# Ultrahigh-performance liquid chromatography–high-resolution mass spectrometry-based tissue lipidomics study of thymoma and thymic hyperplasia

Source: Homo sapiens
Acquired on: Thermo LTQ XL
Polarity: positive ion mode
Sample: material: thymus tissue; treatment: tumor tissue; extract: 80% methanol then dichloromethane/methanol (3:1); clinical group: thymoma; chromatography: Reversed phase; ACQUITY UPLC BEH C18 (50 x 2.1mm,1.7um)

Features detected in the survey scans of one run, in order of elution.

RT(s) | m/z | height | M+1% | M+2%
382 | 782.883 | 2.5e4 | 108 | -
382 | 785.027 | 2.0e4 | 77 | -
382 | 784.909 | 1.9e4 | - | -
382 | 768.595 | 1.8e4 | - | -
382 | 818.051 | 1.5e4 | - | -
383 | 273.494 | 3.1e4 | - | -
383 | 782.279 | 2.8e4 | - | -
383 | 783.786 | 2.7e4 | - | -
383 | 783.909 | 2.1e4 | - | -
383 | 846.540 | 2.0e4 | - | -
383 | 703.644 | 1.8e4 | - | -
383 | 866.520 | 1.7e4 | - | -
383 | 198.380 | 1.6e4 | - | -
383 | 785.551 | 1.3e4 | - | -
383 | 784.191 | 1.1e4 | - | -
384 | 200.169 | 4.6e4 | - | -
385 | 809.551 | 4.8e4 | - | -
385 | 808.464 | 2.9e4 | - | -
385 | 703.478 | 2.4e4 | - | -
385 | 198.857 | 1.6e4 | - | -
385 | 783.326 | 1.6e4 | - | -
385 | 809.696 | 1.4e4 | - | -
386 | 202.149 | 3.4e4 | - | -
386 | 782.893 | 2.5e4 | - | -
386 | 704.516 | 1.8e4 | - | -
386 | 782.238 | 1.7e4 | - | -
386 | 756.056 | 1.5e4 | - | -
386 | 793.543 | 1.2e4 | - | -
386 | 187.126 | 1.2e4 | - | -
387 | 732.617 | 2.2e4 | - | -
387 | 732.499 | 2.0e4 | - | -
387 | 704.531 | 2.0e4 | - | -
387 | 734.578 | 1.8e4 | - | -
387 | 773.538 | 1.7e4 | - | -
387 | 814.548 | 1.7e4 | - | -
387 | 703.447 | 1.3e4 | - | -
387 | 862.622 | 1.2e4 | - | -
387 | 116.143 | 1.1e4 | - | -
388 | 703.537 | 5.4e4 | - | -
388 | 703.635 | 5.0e4 | - | -
388 | 809.650 | 2.4e4 | - | -
388 | 703.668 | 2.3e4 | - | -
388 | 904.588 | 2.1e4 | 54 | -
388 | 707.585 | 1.6e4 | - | -
388 | 174.160 | 1.5e4 | - | -
388 | 820.582 | 1.3e4 | - | -
388 | 250.956 | 1.1e4 | - | -
388 | 807.070 | 1.1e4 | - | -
388 | 928.588 | 5.6e4 | 59 | -
388 | 808.667 | 4.1e4 | 73 | -
388 | 808.503 | 3.9e4 | 47 | -
388 | 830.566 | 3.7e4 | 61 | -
388 | 703.508 | 3.3e4 | - | -
388 | 703.495 | 3.1e4 | - | -
388 | 706.554 | 2.3e4 | - | -
388 | 754.574 | 2.2e4 | 76 | -
388 | 661.526 | 2.1e4 | - | -
388 | 809.506 | 1.9e4 | - | -
388 | 202.400 | 1.6e4 | - | -
388 | 783.428 | 1.5e4 | - | -
389 | 808.635 | 5.2e4 | 59 | -
389 | 703.656 | 2.7e4 | - | -
389 | 884.614 | 1.6e4 | 84 | -
389 | 726.560 | 1.5e4 | - | -
390 | 808.546 | 8.3e4 | - | -
390 | 703.618 | 5.5e4 | 34 | -
390 | 704.610 | 4.6e4 | - | -
390 | 732.583 | 4.6e4 | 38 | -
390 | 732.523 | 4.1e4 | 47 | -
390 | 780.589 | 2.3e4 | - | -
390 | 732.488 | 1.9e4 | - | -
390 | 703.696 | 1.8e4 | - | -
390 | 429.404 | 1.7e4 | - | -
390 | 809.486 | 1.5e4 | - | -
390 | 750.564 | 1.4e4 | - | -
391 | 733.582 | 2.4e4 | - | -
391 | 183.141 | 1.5e4 | - | -
392 | 816.551 | 1.9e4 | - | -
393 | 816.587 | 3.2e4 | 69 | -
393 | 782.063 | 1.1e4 | - | -
393 | 680.479 | 1.1e4 | - | -
394 | 764.537 | 2.2e4 | - | -
394 | 796.584 | 1.0e4 | - | -
395 | 774.541 | 5.6e4 | - | -
395 | 777.541 | 2.9e4 | 102 | -
395 | 758.798 | 2.8e4 | - | -
395 | 758.082 | 1.5e4 | - | -
395 | 200.174 | 1.5e4 | - | -
396 | 758.469 | 1.0e5 | 56 | -
396 | 758.681 | 1.0e5 | - | -
396 | 759.469 | 4.6e4 | - | -
396 | 758.877 | 3.9e4 | 68 | -
396 | 758.902 | 2.5e4 | - | -
396 | 758.045 | 1.5e4 | - | -
396 | 758.688 | 9.1e4 | - | -
396 | 758.450 | 8.2e4 | 50 | -
396 | 758.315 | 4.3e4 | 85 | -
396 | 759.775 | 3.8e4 | - | -
396 | 757.571 | 3.4e4 | 76 | -
396 | 758.855 | 2.7e4 | 90 | -
396 | 758.199 | 2.3e4 | - | -
396 | 758.235 | 2.3e4 | - | -
396 | 758.144 | 2.0e4 | - | -
396 | 757.972 | 1.5e4 | - | -
397 | 759.501 | 8.8e4 | 41 | -
397 | 759.701 | 4.1e4 | 53 | -
397 | 758.940 | 3.2e4 | 126 | -
397 | 762.594 | 3.0e4 | - | -
397 | 759.009 | 2.9e4 | - | -
397 | 703.546 | 2.9e4 | - | -
397 | 759.735 | 2.7e4 | - | -
397 | 758.895 | 2.3e4 | - | -
397 | 797.526 | 2.2e4 | - | -
397 | 758.129 | 2.1e4 | - | -
397 | 758.964 | 2.1e4 | - | -
397 | 758.087 | 1.6e4 | - | -
397 | 757.985 | 1.4e4 | - | -
398 | 189.645 | 1.1e5 | - | -
398 | 758.334 | 4.2e4 | 75 | -
398 | 874.535 | 3.8e4 | - | -
398 | 758.171 | 2.8e4 | - | -
398 | 758.223 | 2.6e4 | - | -
398 | 758.187 | 2.3e4 | - | -
398 | 752.542 | 2.3e4 | - | -
398 | 759.213 | 2.2e4 | - | -
398 | 782.477 | 2.2e4 | - | -
398 | 198.218 | 1.9e4 | - | -
398 | 241.548 | 1.7e4 | - | -
398 | 760.981 | 1.7e4 | 80 | -
398 | 761.109 | 1.5e4 | - | -
398 | 793.187 | 1.4e4 | - | -
398 | 755.806 | 1.2e4 | - | -
398 | 190.854 | 1.1e4 | - | -
399 | 758.787 | 5.2e4 | - | -
399 | 200.170 | 5.2e4 | - | -
399 | 189.770 | 4.9e4 | - | -
399 | 189.896 | 4.4e4 | - | -
399 | 759.414 | 3.3e4 | 92 | -
399 | 758.280 | 3.1e4 | 139 | -
399 | 758.100 | 3.1e4 | 77 | -
399 | 168.685 | 2.6e4 | - | -
399 | 758.244 | 2.3e4 | - | -
399 | 1172.834 | 2.0e4 | - | -
399 | 283.839 | 1.4e4 | - | -
399 | 284.034 | 1.2e4 | - | -
399 | 761.178 | 1.1e4 | - | -
400 | 283.742 | 8.9e4 | - | -
400 | 758.432 | 7.0e4 | 93 | -
400 | 758.303 | 4.8e4 | 89 | -
400 | 759.691 | 4.4e4 | 47 | -
400 | 758.866 | 4.3e4 | 48 | -
400 | 761.005 | 3.8e4 | - | -
400 | 758.293 | 3.7e4 | 143 | -
400 | 796.522 | 3.5e4 | - | -
400 | 759.434 | 3.5e4 | 97 | -
400 | 758.325 | 3.4e4 | 126 | -
400 | 758.346 | 3.2e4 | 113 | -
400 | 842.520 | 3.1e4 | - | -
400 | 429.414 | 3.1e4 | - | -
400 | 758.212 | 2.5e4 | - | -
400 | 759.132 | 2.4e4 | 171 | -
400 | 759.117 | 2.3e4 | 182 | -
400 | 192.610 | 2.2e4 | - | -
400 | 758.952 | 2.1e4 | 110 | -
400 | 769.559 | 2.0e4 | - | -
400 | 758.113 | 1.9e4 | - | -
400 | 758.038 | 1.4e4 | - | -
401 | 198.298 | 7.9e4 | - | -
401 | 758.402 | 5.6e4 | 93 | -
401 | 758.273 | 4.0e4 | 76 | -
401 | 758.338 | 4.0e4 | 93 | -
401 | 800.662 | 2.9e4 | - | -
401 | 757.572 | 2.8e4 | - | -
401 | 759.172 | 2.4e4 | - | -
401 | 759.403 | 2.4e4 | 102 | -
401 | 758.996 | 2.2e4 | - | -
401 | 764.675 | 2.2e4 | - | -
401 | 759.183 | 1.8e4 | - | -
401 | 875.542 | 1.4e4 | - | -
402 | 758.378 | 5.1e4 | 129 | -
402 | 758.393 | 5.1e4 | 130 | -
402 | 782.635 | 3.3e4 | - | -
402 | 759.785 | 3.0e4 | - | -
402 | 758.157 | 2.6e4 | - | -
402 | 761.166 | 1.1e4 | - | -
403 | 820.584 | 4.1e4 | - | -
403 | 782.504 | 3.8e4 | - | -
403 | 758.912 | 3.2e4 | 56 | -
403 | 861.617 | 3.1e4 | - | -
403 | 758.822 | 3.0e4 | - | -
403 | 759.141 | 1.8e4 | - | -
403 | 618.348 | 1.8e4 | - | -
403 | 1142.278 | 1.1e4 | - | -
403 | 784.515 | 5.7e4 | - | -
403 | 783.542 | 5.3e4 | - | -
403 | 759.704 | 3.0e4 | - | -
403 | 784.449 | 3.0e4 | - | -
403 | 759.844 | 2.7e4 | - | -
403 | 758.928 | 2.1e4 | - | -
403 | 763.583 | 1.7e4 | - | -
403 | 793.551 | 1.5e4 | - | -
404 | 784.539 | 7.6e4 | - | -
404 | 760.618 | 4.7e4 | - | -
404 | 812.542 | 2.7e4 | 74 | -
404 | 758.852 | 2.5e4 | - | -
404 | 710.512 | 2.3e4 | - | -
404 | 192.856 | 2.2e4 | - | -
404 | 171.352 | 2.1e4 | - | -
404 | 171.463 | 1.5e4 | - | -
405 | 198.299 | 7.5e4 | - | -
405 | 200.167 | 5.7e4 | - | -
405 | 196.148 | 4.8e4 | - | -
405 | 808.553 | 3.3e4 | - | -
405 | 196.399 | 2.3e4 | - | -
405 | 821.585 | 2.1e4 | - | -
405 | 782.661 | 2.0e4 | - | -
405 | 718.593 | 1.4e4 | - | -
405 | 524.865 | 1.3e4 | - | -
405 | 200.250 | 1.0e4 | - | -
406 | 828.556 | 2.4e4 | - | -
406 | 808.541 | 2.3e4 | - | -
406 | 785.689 | 2.0e4 | - | -
406 | 785.499 | 1.7e4 | - | -
406 | 782.456 | 1.1e4 | - | -
406 | 192.978 | 1.1e4 | - | -
407 | 759.710 | 2.1e4 | - | -
407 | 241.542 | 1.8e4 | - | -
407 | 758.075 | 1.5e4 | - | -
407 | 822.538 | 1.5e4 | - | -
407 | 784.344 | 1.4e4 | - | -
407 | 876.557 | 1.4e4 | - | -
407 | 784.372 | 1.2e4 | - | -
407 | 744.557 | 1.1e4 | - | -
408 | 198.301 | 6.3e4 | - | -
408 | 784.402 | 1.5e4 | - | -
408 | 294.577 | 1.2e4 | - | -
409 | 705.558 | 5.0e4 | 50 | -
409 | 784.689 | 3.8e4 | - | -
409 | 184.073 | 2.0e4 | - | -
409 | 705.640 | 1.5e4 | - | -
409 | 809.560 | 1.5e4 | - | -
409 | 705.614 | 8.4e4 | 39 | -
409 | 784.661 | 8.1e4 | 47 | -
409 | 784.505 | 6.0e4 | 48 | -
409 | 759.648 | 6.0e4 | - | -
409 | 783.553 | 4.7e4 | - | -
409 | 782.645 | 4.4e4 | 42 | -
409 | 705.657 | 4.0e4 | 31 | -
409 | 690.506 | 2.8e4 | - | -
409 | 786.569 | 2.8e4 | - | -
409 | 732.582 | 1.7e4 | - | -
409 | 846.540 | 1.2e4 | - | -
409 | 759.713 | 1.0e4 | - | -
410 | 706.558 | 1.9e4 | - | -
410 | 782.464 | 1.7e4 | - | -
410 | 795.597 | 1.2e4 | - | -
410 | 784.797 | 1.1e4 | - | -
411 | 784.490 | 3.3e4 | - | -
411 | 793.608 | 2.6e4 | - | -
411 | 768.590 | 1.2e4 | - | -
412 | 854.574 | 1.1e5 | 42 | 16
412 | 241.545 | 1.2e4 | - | -
413 | 782.541 | 7.1e4 | - | -
413 | 705.533 | 2.5e4 | - | -
413 | 176.400 | 1.5e4 | - | -
414 | 727.573 | 1.6e4 | - | -
414 | 797.527 | 1.2e4 | - | -
415 | 167.013 | 2.5e4 | - | -
415 | 758.893 | 1.4e4 | - | -
415 | 889.573 | 1.1e4 | - | -
415 | 382.332 | 1.0e4 | - | -
416 | 690.543 | 6.2e4 | 47 | -
416 | 759.677 | 3.1e4 | - | -
416 | 816.587 | 1.9e4 | - | -
416 | 833.587 | 1.8e4 | - | -
416 | 625.491 | 1.3e4 | - | -
416 | 759.076 | 1.2e4 | 123 | -
416 | 764.675 | 1.2e4 | - | -
416 | 632.523 | 1.1e4 | - | -
417 | 931.610 | 1.9e4 | - | -
417 | 740.547 | 1.3e4 | - | -
417 | 698.512 | 1.2e4 | - | -
417 | 599.478 | 1.2e4 | - | -
417 | 793.555 | 4.5e4 | - | -
417 | 887.562 | 3.6e4 | 69 | -
417 | 758.694 | 2.9e4 | - | -
417 | 758.248 | 2.2e4 | 57 | -
417 | 758.774 | 2.1e4 | - | -
417 | 704.596 | 2.0e4 | - | -
417 | 758.876 | 1.9e4 | - | -
417 | 524.502 | 1.5e4 | - | -
417 | 784.786 | 1.4e4 | - | -
417 | 758.970 | 1.3e4 | 93 | -
417 | 241.542 | 1.2e4 | - | -
418 | 627.534 | 3.1e4 | 56 | -
418 | 758.404 | 2.7e4 | 47 | -
418 | 810.640 | 2.7e4 | - | -
418 | 758.338 | 2.6e4 | 48 | -
418 | 758.814 | 2.1e4 | 58 | -
418 | 798.589 | 1.9e4 | - | -
418 | 909.544 | 1.4e4 | - | -
419 | 758.510 | 9.8e4 | - | -
419 | 758.429 | 5.0e4 | - | -
419 | 758.727 | 3.4e4 | 50 | -
419 | 904.640 | 3.2e4 | - | -
419 | 705.569 | 3.2e4 | - | -
419 | 930.605 | 3.0e4 | - | -
419 | 810.565 | 2.9e4 | - | -
419 | 273.494 | 2.2e4 | - | -
419 | 756.557 | 2.0e4 | - | -
419 | 759.454 | 1.9e4 | 94 | -
419 | 758.885 | 1.8e4 | - | -
419 | 198.383 | 1.6e4 | - | -
419 | 782.617 | 1.5e4 | - | -
419 | 957.527 | 1.2e4 | - | -
419 | 168.461 | 1.1e4 | - | -
419 | 125.986 | 1.1e4 | - | -
419 | 810.652 | 1.0e4 | - | -
420 | 758.625 | 8.1e4 | - | -
420 | 860.614 | 7.7e4 | 50 | 15
420 | 767.597 | 3.5e4 | - | -
420 | 904.558 | 2.6e4 | - | -
420 | 758.362 | 2.4e4 | - | -
420 | 758.825 | 2.1e4 | - | -
420 | 808.558 | 2.0e4 | - | -
420 | 758.798 | 1.9e4 | - | -
420 | 758.236 | 1.6e4 | - | -
420 | 837.608 | 1.2e4 | - | -
420 | 758.917 | 1.1e4 | 115 | -
420 | 1141.910 | 1.1e4 | - | -
421 | 198.300 | 5.7e4 | - | -
421 | 759.640 | 4.6e4 | - | -
421 | 759.467 | 2.3e4 | - | -
421 | 811.637 | 1.3e4 | - | -
421 | 625.480 | 1.1e4 | - | -
422 | 758.649 | 6.5e4 | - | -
422 | 748.556 | 4.4e4 | - | -
422 | 758.751 | 2.7e4 | - | -
422 | 808.548 | 2.1e4 | - | -
422 | 731.607 | 1.0e4 | - | -
424 | 766.630 | 1.9e4 | - | -
424 | 770.508 | 1.3e4 | - | -
424 | 759.003 | 1.1e4 | - | -
424 | 784.725 | 2.0e4 | - | -
424 | 766.513 | 1.9e4 | - | -
424 | 766.504 | 1.8e4 | - | -
424 | 759.438 | 1.6e4 | - | -
424 | 338.330 | 1.0e4 | - | -
425 | 784.734 | 2.5e4 | - | -
425 | 800.667 | 2.2e4 | - | -
425 | 241.546 | 1.2e4 | - | -
426 | 792.552 | 9.4e4 | - | -
426 | 198.307 | 5.7e4 | - | -
426 | 200.169 | 4.4e4 | - | -
426 | 758.482 | 4.1e4 | - | -
426 | 785.523 | 3.3e4 | 31 | -
426 | 811.623 | 2.8e4 | - | -
426 | 786.551 | 1.7e4 | - | -
426 | 191.646 | 1.3e4 | - | -
427 | 784.661 | 6.3e4 | 64 | -
427 | 784.641 | 5.2e4 | - | -
427 | 784.472 | 4.3e4 | - | -
427 | 784.692 | 3.3e4 | - | -
427 | 784.708 | 3.3e4 | - | -
427 | 784.389 | 2.6e4 | - | -
427 | 809.608 | 2.2e4 | - | -
427 | 844.620 | 1.6e4 | - | -
427 | 784.288 | 1.5e4 | - | -
427 | 758.408 | 1.3e4 | - | -
427 | 787.145 | 1.1e4 | - | -
427 | 198.224 | 1.0e4 | - | -
428 | 784.651 | 8.8e4 | 45 | -
428 | 784.529 | 7.4e4 | - | -
428 | 784.672 | 4.5e4 | 45 | -
428 | 784.490 | 4.1e4 | 52 | -
428 | 717.566 | 2.9e4 | - | -
428 | 784.446 | 2.7e4 | - | -
428 | 966.189 | 2.2e4 | - | -
428 | 748.593 | 2.1e4 | - | -
428 | 795.595 | 1.7e4 | - | -
428 | 749.618 | 1.5e4 | - | -
428 | 794.557 | 1.2e4 | - | -
428 | 786.523 | 1.0e4 | - | -
429 | 787.610 | 3.2e4 | - | -
429 | 764.535 | 2.7e4 | - | -
429 | 429.420 | 2.5e4 | - | -
429 | 800.678 | 2.2e4 | - | -
429 | 241.550 | 1.4e4 | - | -
429 | 784.341 | 1.4e4 | - | -
429 | 315.495 | 1.3e4 | - | -
429 | 575.478 | 1.2e4 | - | -
430 | 200.172 | 4.2e4 | - | -
430 | 618.363 | 1.2e4 | - | -
430 | 758.872 | 1.2e4 | - | -
431 | 758.510 | 4.5e4 | 46 | -
431 | 793.608 | 4.4e4 | - | -
431 | 822.539 | 2.2e4 | - | -
431 | 784.436 | 2.2e4 | - | -
431 | 785.666 | 2.0e4 | - | -
431 | 784.759 | 1.8e4 | - | -
